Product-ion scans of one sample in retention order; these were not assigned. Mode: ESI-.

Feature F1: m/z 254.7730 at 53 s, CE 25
124.0049 | 4
126.9033 | 74
144.8671 | 5
158.9489 | 4
175.0229 | 58
211.1678 | 4
218.8472 | 7
229.7737 | 5
254.7729 | 100

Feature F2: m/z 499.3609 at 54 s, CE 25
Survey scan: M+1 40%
97.0644 | 14
124.0056 | 65
124.8288 | 9
125.0952 | 87
166.9997 | 10
187.0960 | 38
191.1095 | 9
233.9053 | 12
243.1216 | 49
249.0203 | 26
255.2314 | 100
261.1340 | 60
346.1877 | 10
452.1211 | 11
499.3625 | 47

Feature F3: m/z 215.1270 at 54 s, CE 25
214.9584 | 1
215.0079 | 100
215.0564 | 1
215.1252 | 1

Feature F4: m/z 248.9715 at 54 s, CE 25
124.0056 | 100
211.0805 | 8
248.9716 | 51

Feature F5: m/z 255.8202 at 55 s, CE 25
89.0225 | 3
92.9261 | 3
100.0386 | 5
101.0226 | 12
119.0332 | 21
124.0056 | 64
166.0164 | 7
168.0284 | 3
196.0240 | 7
217.8478 | 2
219.8435 | 100
220.0803 | 3
255.8203 | 7

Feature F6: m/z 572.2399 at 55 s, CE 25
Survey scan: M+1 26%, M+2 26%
124.0051 | 2
134.0454 | 14
162.8368 | 4
267.0708 | 4
512.2647 | 4
514.2807 | 100
514.3690 | 3
572.2370 | 64

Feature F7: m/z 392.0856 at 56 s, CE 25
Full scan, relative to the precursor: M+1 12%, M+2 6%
79.9555 | 2
124.0056 | 100
141.8663 | 3
197.8923 | 4
245.0414 | 4
255.8982 | 5
260.9023 | 3

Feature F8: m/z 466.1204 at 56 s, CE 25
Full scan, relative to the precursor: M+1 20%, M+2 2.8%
79.9557 | 4
124.0056 | 100

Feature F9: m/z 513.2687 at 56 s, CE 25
128.3133 | 1
513.2683 | 100

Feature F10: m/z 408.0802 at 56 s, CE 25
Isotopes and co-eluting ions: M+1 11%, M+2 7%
79.9557 | 4
92.9266 | 2
94.9233 | 3
124.0056 | 100
151.0243 | 20
245.0413 | 3
257.8949 | 3
259.8929 | 2
283.0665 | 80
296.0863 | 2
307.0816 | 7
369.9214 | 10
371.9207 | 5

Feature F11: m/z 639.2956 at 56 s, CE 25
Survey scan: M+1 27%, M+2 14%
124.0055 | 7
181.9638 | 7
228.2204 | 2
271.0020 | 6
343.2794 | 2
514.2811 | 100
514.3677 | 5

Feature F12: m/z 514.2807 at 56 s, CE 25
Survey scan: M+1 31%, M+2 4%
128.5663 | 1
514.2805 | 100

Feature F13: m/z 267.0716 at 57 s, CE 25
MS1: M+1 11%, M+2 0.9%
135.0294 | 55
267.0717 | 100

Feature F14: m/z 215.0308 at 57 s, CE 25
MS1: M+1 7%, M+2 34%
89.0226 | 24
119.0331 | 10
215.0291 | 100

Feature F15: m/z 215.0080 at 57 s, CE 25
89.0225 | 1
215.0080 | 100

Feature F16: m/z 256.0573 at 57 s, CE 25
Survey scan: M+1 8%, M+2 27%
89.0228 | 14
100.0385 | 17
101.0227 | 45
110.9398 | 4
119.0332 | 81
124.0055 | 100
142.0490 | 6
166.0164 | 9
168.0283 | 10
196.0239 | 20
203.9753 | 3
219.8435 | 49
220.0811 | 12
228.1684 | 3
256.0554 | 84

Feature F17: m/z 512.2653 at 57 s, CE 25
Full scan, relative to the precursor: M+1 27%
128.0624 | 1
512.2650 | 100

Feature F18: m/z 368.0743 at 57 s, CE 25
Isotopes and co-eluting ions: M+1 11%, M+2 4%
79.9557 | 2
124.0056 | 100
125.8713 | 3
141.8662 | 2
197.8926 | 8
255.8982 | 8

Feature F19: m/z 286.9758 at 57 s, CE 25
79.9556 | 2
112.9837 | 3
124.0055 | 100

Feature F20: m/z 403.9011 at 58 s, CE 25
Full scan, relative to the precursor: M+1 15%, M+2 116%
92.9263 | 28
124.0060 | 53
160.0462 | 13
160.0598 | 50
168.0349 | 13
181.9643 | 20
183.9606 | 19
197.8926 | 35
255.8986 | 56
267.0699 | 14
268.0721 | 19
338.9006 | 13
367.9237 | 100
374.1743 | 14

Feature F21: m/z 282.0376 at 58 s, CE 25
111.0181 | 6
112.0213 | 4
124.0056 | 16
135.0291 | 7
142.9960 | 2
150.0403 | 100
201.0584 | 5
244.0637 | 48
282.0359 | 6

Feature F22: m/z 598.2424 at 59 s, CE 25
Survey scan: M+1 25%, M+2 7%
124.0057 | 2
514.2808 | 100

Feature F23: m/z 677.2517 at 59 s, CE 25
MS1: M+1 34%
124.0055 | 10
514.2809 | 100
677.2526 | 4

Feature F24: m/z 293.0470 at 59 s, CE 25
112.9838 | 100
124.0056 | 18
146.0444 | 7
221.1532 | 6
236.1043 | 5

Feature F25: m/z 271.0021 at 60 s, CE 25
89.0227 | 7
124.0055 | 100
173.0078 | 2
271.0021 | 8

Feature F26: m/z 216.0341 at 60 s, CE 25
89.0228 | 28
104.0336 | 59
116.0333 | 8
144.0072 | 29
148.0418 | 100
173.0912 | 12

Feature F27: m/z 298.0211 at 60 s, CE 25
89.0230 | 2
118.0492 | 100
124.0055 | 31
135.0295 | 14
151.0243 | 55
298.0217 | 13

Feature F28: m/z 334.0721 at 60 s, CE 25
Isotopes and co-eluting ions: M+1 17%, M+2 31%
89.0227 | 100
90.0260 | 32
102.9552 | 3
112.9838 | 88
124.0056 | 42
181.9640 | 11
191.9936 | 3
200.0544 | 2
201.0586 | 4
243.0599 | 11
244.0639 | 30

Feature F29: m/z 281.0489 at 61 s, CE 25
79.9559 | 4
89.0228 | 10
99.0071 | 8
101.0229 | 10
111.0072 | 10
111.0183 | 15
112.9840 | 100
118.0496 | 11
124.0055 | 74
128.9580 | 8
129.0173 | 5
142.9968 | 4
151.0248 | 8
153.0295 | 4
173.0072 | 6
200.0542 | 7
221.0645 | 6
237.1848 | 4
243.0604 | 52

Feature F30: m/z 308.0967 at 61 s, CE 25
87.0071 | 19
89.0225 | 10
113.0227 | 4
114.0536 | 3
124.0056 | 13
128.0335 | 100
145.0286 | 3
146.0328 | 3
151.0243 | 6
167.9809 | 3
180.0644 | 6
187.0403 | 5
188.0439 | 6
195.1580 | 3
206.8544 | 3
217.0506 | 7
218.0538 | 10
248.0645 | 7

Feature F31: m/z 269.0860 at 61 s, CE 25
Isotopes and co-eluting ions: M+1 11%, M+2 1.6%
89.0227 | 100
101.0228 | 2
119.0335 | 2

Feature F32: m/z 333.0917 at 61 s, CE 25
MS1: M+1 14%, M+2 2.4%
89.0227 | 100
112.9835 | 3
200.0545 | 5
243.0604 | 32

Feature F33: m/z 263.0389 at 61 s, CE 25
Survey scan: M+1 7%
89.0227 | 100
99.0070 | 6
112.9864 | 15
124.0055 | 2
135.0293 | 8
142.9967 | 30
147.0656 | 14
151.0243 | 46
173.0073 | 19
195.0486 | 3
233.0850 | 6

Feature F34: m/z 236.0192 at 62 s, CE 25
89.0227 | 3
124.0056 | 100
236.0189 | 6

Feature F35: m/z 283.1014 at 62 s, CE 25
89.0227 | 4
103.0383 | 61
112.9839 | 4
151.0242 | 100
163.0595 | 3

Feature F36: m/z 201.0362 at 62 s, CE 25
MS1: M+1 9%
89.0227 | 100
201.0357 | 10

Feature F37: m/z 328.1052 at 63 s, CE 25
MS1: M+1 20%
89.0226 | 18
101.0225 | 9
110.9221 | 2
113.0226 | 5
119.0330 | 7
124.0057 | 44
131.0330 | 2
148.0419 | 100
171.1487 | 3
179.0549 | 4
191.9931 | 19
266.9881 | 2

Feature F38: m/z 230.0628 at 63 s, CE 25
89.0227 | 36
118.0492 | 100
186.0369 | 5
230.0629 | 24

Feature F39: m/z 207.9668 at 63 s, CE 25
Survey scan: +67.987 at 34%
79.9556 | 2
124.0055 | 100

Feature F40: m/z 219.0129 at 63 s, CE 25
83.0485 | 11
85.0280 | 7
88.0387 | 16
89.0227 | 81
91.0268 | 6
99.0071 | 13
101.0229 | 3
111.0073 | 9
129.0176 | 30
135.0294 | 60
145.0491 | 17
146.0804 | 4
147.0838 | 7
151.0243 | 100
170.0331 | 2
172.9750 | 18
173.0072 | 6
175.0736 | 3
190.9844 | 14
219.0102 | 2

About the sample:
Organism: Mus musculus
MS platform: Thermo Q Exactive Plus Orbitrap
Method: negative mode, reversed phase C18
Treatment: normal diet
Time: 16 weeks
Material: liver
Genotype: LBP overexpression knock-in (LBP KI/KI)
Data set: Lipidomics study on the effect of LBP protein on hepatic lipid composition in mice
